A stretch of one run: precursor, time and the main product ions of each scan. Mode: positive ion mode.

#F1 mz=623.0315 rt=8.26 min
289.930 6
331.942 8
351.950 6
355.060 10
393.964 20
413.972 10
415.965 10
455.983 14
475.989 17
477.984 31
540.004 86
541.008 8
558.015 27
623.032 100

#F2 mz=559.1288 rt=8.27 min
223.042 3
225.025 3
227.019 3
283.033 2
284.997 3
286.995 3
299.050 5
300.045 2
301.045 2
357.058 6
556.434 2
557.367 2
557.433 4
559.130 100

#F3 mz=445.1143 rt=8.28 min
73.012 23
147.040 31
148.041 17
149.020 47
167.032 43
225.025 66
324.976 15
341.009 41
342.007 16
342.996 27
344.979 10
359.018 100
360.021 30
361.017 10

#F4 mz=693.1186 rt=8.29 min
402.976 1
417.029 1
419.990 1
420.986 1
491.051 1
693.118 100

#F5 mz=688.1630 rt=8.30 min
149.020 28
223.046 63
225.026 29
284.996 31
299.049 50
355.060 100
356.061 37
359.019 72
360.019 24
371.092 26
400.978 24
415.031 27
418.988 32
429.082 31

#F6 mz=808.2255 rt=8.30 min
149.019 54
167.033 55
299.050 36
460.949 27
534.966 33
535.968 31
536.964 25
594.939 100
595.938 64
596.936 54
608.989 25
668.959 48
670.956 30
683.010 28

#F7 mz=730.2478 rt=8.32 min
223.045 36
284.998 24
299.049 35
341.007 23
355.061 100
356.063 41
357.058 26
359.020 65
360.020 25
371.092 36
429.083 46
430.083 25
467.100 29
541.120 27

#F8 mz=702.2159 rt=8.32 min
223.046 40
225.026 15
281.038 16
284.996 26
299.050 41
300.050 11
341.008 17
355.061 100
356.061 35
357.059 19
359.019 38
360.021 13
371.093 25
429.083 24

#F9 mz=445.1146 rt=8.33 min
73.011 24
147.040 26
149.019 58
167.032 47
207.013 13
225.025 49
226.026 10
324.976 20
341.007 48
342.008 16
342.990 23
359.019 100
360.019 33
361.017 19

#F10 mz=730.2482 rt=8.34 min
223.046 39
225.025 26
284.996 28
299.050 39
341.008 29
355.060 100
356.061 45
357.059 27
359.019 78
360.020 39
361.018 28
371.093 31
429.082 50
430.083 30

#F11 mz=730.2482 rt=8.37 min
223.046 37
225.026 23
284.997 27
299.050 38
341.007 25
355.060 100
356.061 45
357.059 25
359.019 81
360.020 39
361.018 27
371.092 34
429.083 52
430.084 30

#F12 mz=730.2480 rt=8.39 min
223.046 33
225.027 20
284.996 26
299.050 39
341.007 24
355.060 100
356.062 38
357.058 21
359.020 73
360.021 25
371.092 30
429.083 45
430.082 24
467.099 24

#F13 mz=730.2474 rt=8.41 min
149.020 22
223.046 40
225.027 24
284.997 24
299.048 52
341.007 29
355.060 100
356.060 47
357.057 27
359.019 66
360.017 30
371.092 28
429.083 51
430.081 29

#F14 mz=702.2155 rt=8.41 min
223.046 41
225.025 16
281.037 16
284.996 27
299.049 42
300.050 11
341.008 16
355.060 100
356.061 35
357.059 19
359.019 41
360.020 13
371.092 24
429.082 22

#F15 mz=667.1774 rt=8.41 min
149.020 20
167.032 18
221.066 12
225.025 27
239.078 24
284.996 19
299.049 18
341.008 39
342.008 13
355.060 30
359.019 100
360.020 32
361.018 17
429.083 25

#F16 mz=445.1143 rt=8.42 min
73.010 27
147.040 29
149.020 67
167.032 59
207.013 17
225.025 65
226.025 15
324.976 20
341.007 42
342.008 15
342.990 27
359.019 100
360.019 33
361.017 21

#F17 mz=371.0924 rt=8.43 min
73.011 23
149.019 12
167.032 9
225.023 18
266.985 60
267.986 11
268.966 28
281.038 19
283.017 16
284.996 100
285.996 19
286.994 14
299.049 44
355.060 9

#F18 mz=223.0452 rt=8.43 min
73.011 7
150.998 5
169.012 8
188.999 4
190.980 82
191.980 8
192.979 5
194.976 3
196.953 6
207.013 78
208.012 10
208.992 100
209.994 15
210.991 8

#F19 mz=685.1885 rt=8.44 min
167.032 14
223.046 45
225.026 23
284.996 35
299.049 33
341.007 28
355.060 100
356.061 35
357.058 18
359.019 76
360.019 25
361.018 14
371.092 25
429.082 31

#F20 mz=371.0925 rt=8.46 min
73.010 30
149.019 15
167.033 11
225.025 10
266.984 59
267.984 13
268.966 36
281.035 14
283.017 13
284.996 100
285.996 21
286.995 10
299.048 43
300.049 13

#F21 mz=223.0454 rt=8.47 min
73.010 7
132.987 3
162.946 3
169.012 7
190.980 66
191.980 8
192.978 10
196.955 7
207.013 77
208.012 14
208.993 100
209.994 12
210.993 7
214.965 4

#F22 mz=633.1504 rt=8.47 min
223.046 5
225.042 4
284.997 4
286.993 4
299.049 3
355.060 6
356.061 8
357.058 10
358.057 4
511.287 5
511.312 5
599.372 6
600.377 3
633.150 100

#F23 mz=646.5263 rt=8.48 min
100.008 15
118.021 12
197.169 19
275.186 12
292.214 30
293.199 28
300.277 14
310.226 46
311.210 100
312.213 20
328.237 33
346.249 20
610.504 19
628.515 19

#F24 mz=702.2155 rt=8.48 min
223.046 41
225.026 15
281.037 14
284.996 26
299.049 45
300.050 11
341.008 16
355.061 100
356.061 35
357.059 19
359.020 40
360.020 14
371.092 24
429.082 22

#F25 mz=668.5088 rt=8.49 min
149.019 11
167.032 8
221.066 7
225.025 12
239.078 12
284.996 10
299.048 10
341.008 17
355.060 14
359.019 46
360.020 14
361.017 10
429.082 10
668.508 100

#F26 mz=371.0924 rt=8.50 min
73.011 19
91.026 8
149.021 11
225.025 10
266.985 57
267.984 15
268.966 25
281.038 16
283.020 14
284.996 100
285.996 23
286.996 11
299.050 41
355.060 13

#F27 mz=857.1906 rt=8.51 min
223.045 2
225.043 1
299.050 1
300.049 1
301.049 1
355.061 4
356.061 3
357.059 3
359.019 1
429.083 1
430.084 1
431.078 1
855.199 1
857.190 100

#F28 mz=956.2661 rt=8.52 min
149.020 39
167.033 23
223.046 31
239.076 27
299.050 31
355.060 68
356.061 25
357.048 22
359.020 57
371.093 32
415.030 51
475.003 30
953.127 100
954.128 74

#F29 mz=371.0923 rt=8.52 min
73.011 27
225.025 9
266.984 51
267.987 11
268.965 28
281.038 12
283.015 12
284.996 100
285.997 23
286.993 14
299.049 42
300.050 12
303.010 13
355.060 12

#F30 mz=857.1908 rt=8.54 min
223.046 2
299.050 2
300.051 1
355.060 4
356.062 3
357.058 3
358.061 1
359.019 1
361.016 1
429.083 1
430.087 1
431.081 1
855.185 1
857.190 100

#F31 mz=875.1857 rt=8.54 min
149.020 36
167.032 27
221.066 36
225.025 24
239.077 62
284.997 23
299.049 69
355.061 100
356.059 24
359.020 51
415.031 29
429.082 24
475.000 25
873.189 35

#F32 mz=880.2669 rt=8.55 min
149.019 36
167.033 25
221.065 26
223.046 38
239.078 35
299.049 55
355.060 100
356.063 44
357.060 31
359.016 44
371.094 35
429.082 50
861.161 34
862.168 32

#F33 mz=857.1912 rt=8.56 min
223.046 1
225.027 1
284.999 1
299.049 1
355.061 3
356.062 3
357.060 3
358.060 1
359.021 1
361.016 1
429.083 1
430.083 1
431.082 1
857.190 100

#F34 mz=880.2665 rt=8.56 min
149.020 36
167.032 35
223.046 28
284.998 26
299.049 33
355.062 100
356.061 34
357.057 43
359.020 47
429.081 39
565.080 27
861.164 35
863.161 31
877.108 32

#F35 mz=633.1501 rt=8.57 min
223.044 6
224.047 4
225.042 3
284.996 4
285.998 2
286.996 3
299.048 3
301.047 4
355.060 7
356.061 5
357.059 9
358.058 3
361.015 2
633.150 100

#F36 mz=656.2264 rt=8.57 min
147.041 20
149.020 28
167.030 26
223.044 43
299.050 34
355.059 48
356.062 30
359.018 24
460.950 20
652.512 27
653.433 20
653.516 100
654.430 24
654.519 33

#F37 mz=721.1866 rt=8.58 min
223.047 3
237.061 2
299.052 3
300.049 1
313.065 1
355.059 3
356.061 2
357.060 3
359.023 2
361.019 2
369.075 3
370.079 2
371.079 3
721.187 100

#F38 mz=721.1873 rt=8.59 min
223.048 2
225.023 2
299.050 3
301.046 3
313.068 3
355.061 4
356.060 4
357.056 4
359.015 3
361.017 3
369.076 2
371.075 2
375.033 2
721.186 100

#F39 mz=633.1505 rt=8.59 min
102.023 4
223.045 5
294.229 9
295.233 4
300.277 6
301.047 5
312.241 13
330.254 4
355.061 8
356.061 6
357.058 11
594.512 6
612.520 5
633.151 100

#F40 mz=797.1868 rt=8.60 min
223.045 1
237.062 4
238.065 1
299.048 2
355.061 3
356.060 2
357.059 3
359.021 1
361.019 1
431.081 1
534.970 1
793.501 1
795.194 2
797.187 100

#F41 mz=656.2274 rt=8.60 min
149.018 3
223.045 3
239.076 3
284.995 3
355.059 8
356.060 4
357.062 2
359.020 2
460.942 3
652.515 33
653.165 4
653.516 100
654.519 26

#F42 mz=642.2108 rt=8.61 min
223.046 22
225.025 12
237.062 78
238.063 17
266.984 12
281.038 16
284.996 32
299.049 43
300.050 11
355.060 100
356.061 35
357.059 18
359.019 22
371.092 17

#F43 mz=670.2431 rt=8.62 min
149.019 25
225.025 28
237.063 21
239.079 29
284.996 25
299.049 29
341.007 37
355.060 54
356.061 24
359.019 100
360.020 37
361.019 22
429.083 21
668.510 21

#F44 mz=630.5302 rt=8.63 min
84.010 30
102.023 54
114.025 23
223.046 38
284.996 30
294.229 82
299.049 41
300.277 61
312.241 100
330.254 43
355.061 79
356.061 29
594.509 44
612.520 53

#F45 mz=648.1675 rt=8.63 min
237.062 8
238.063 5
239.061 7
286.994 4
299.050 3
300.050 3
301.047 4
355.060 5
356.062 7
357.059 12
358.059 9
359.057 3
361.018 3
648.167 100

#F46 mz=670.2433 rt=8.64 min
149.020 32
163.037 28
181.049 34
225.025 41
237.062 55
239.078 35
284.997 30
299.048 55
341.008 31
355.060 100
356.062 37
359.019 87
360.020 36
429.083 33

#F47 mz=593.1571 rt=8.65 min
149.020 19
167.032 16
221.066 23
239.078 38
266.985 32
281.037 21
284.996 69
285.997 17
299.049 45
355.061 100
356.061 34
357.059 19
400.978 13
418.989 14

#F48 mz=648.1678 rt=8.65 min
237.062 6
238.064 5
239.061 5
284.996 3
286.995 3
299.049 3
300.050 3
301.048 4
355.061 4
356.062 6
357.059 9
358.059 8
359.057 3
648.168 100

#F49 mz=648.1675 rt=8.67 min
237.062 7
238.064 6
239.061 7
284.996 3
286.994 3
299.051 3
300.050 3
301.047 5
355.060 4
356.061 6
357.059 10
358.059 9
359.057 3
648.167 100

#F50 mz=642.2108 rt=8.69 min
223.045 24
225.025 15
237.062 82
238.063 18
266.985 14
281.037 18
284.996 40
299.049 47
300.050 13
355.060 100
356.061 34
357.058 19
359.019 24
371.092 14

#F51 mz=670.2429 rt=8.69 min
149.019 24
167.032 16
225.025 30
239.078 31
284.997 26
299.050 31
341.007 32
355.061 48
356.061 17
359.019 100
360.021 33
361.016 27
429.081 24
668.505 17

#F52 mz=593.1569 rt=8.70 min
73.010 16
149.020 23
167.032 19
221.066 22
239.078 45
266.984 34
281.037 20
284.996 81
285.996 19
299.049 56
300.050 18
355.060 100
356.061 38
357.058 20

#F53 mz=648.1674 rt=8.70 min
225.042 3
237.063 8
238.063 6
239.060 7
286.993 4
300.049 4
301.048 6
355.060 4
356.061 8
357.059 13
358.058 11
359.055 4
361.015 3
648.167 100

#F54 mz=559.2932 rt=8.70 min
107.054 1
223.046 1
224.049 2
282.266 1
284.997 1
299.045 1
301.048 2
357.058 2
358.060 2
463.271 3
539.467 1
557.407 2
557.458 1
559.293 100

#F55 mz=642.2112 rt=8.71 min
223.045 24
225.026 15
237.062 88
238.064 19
266.984 12
281.037 17
284.996 39
299.049 50
300.050 14
355.061 100
356.061 36
357.059 19
359.019 24
371.092 16

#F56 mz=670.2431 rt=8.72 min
149.019 28
167.032 26
225.026 29
239.077 26
284.995 29
299.050 33
341.009 40
355.060 45
356.061 18
359.019 100
360.021 44
361.016 22
429.082 28
668.511 17

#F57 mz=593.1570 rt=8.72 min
73.010 17
149.020 22
167.032 21
221.066 22
239.078 44
266.984 27
281.037 20
284.996 84
285.997 22
299.049 55
300.050 16
355.060 100
356.061 35
357.059 20

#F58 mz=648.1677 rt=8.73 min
237.063 6
238.063 6
239.061 9
286.994 4
300.049 4
301.046 5
302.048 3
355.060 5
356.061 9
357.059 12
358.059 11
359.058 5
361.017 4
648.167 100

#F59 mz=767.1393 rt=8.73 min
223.045 1
283.038 1
299.049 1
355.061 1
356.060 1
357.059 1
419.989 1
420.986 1
491.048 1
707.166 1
708.169 1
709.166 1
765.505 1
767.139 100

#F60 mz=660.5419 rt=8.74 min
100.008 16
197.170 26
265.202 29
275.187 17
292.214 21
293.199 35
306.231 14
310.226 17
324.242 26
325.227 100
326.230 19
328.237 23
624.520 18
642.531 23

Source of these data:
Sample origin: Rivulariaceae (cyanobacteria)
Acquired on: maXis
Sample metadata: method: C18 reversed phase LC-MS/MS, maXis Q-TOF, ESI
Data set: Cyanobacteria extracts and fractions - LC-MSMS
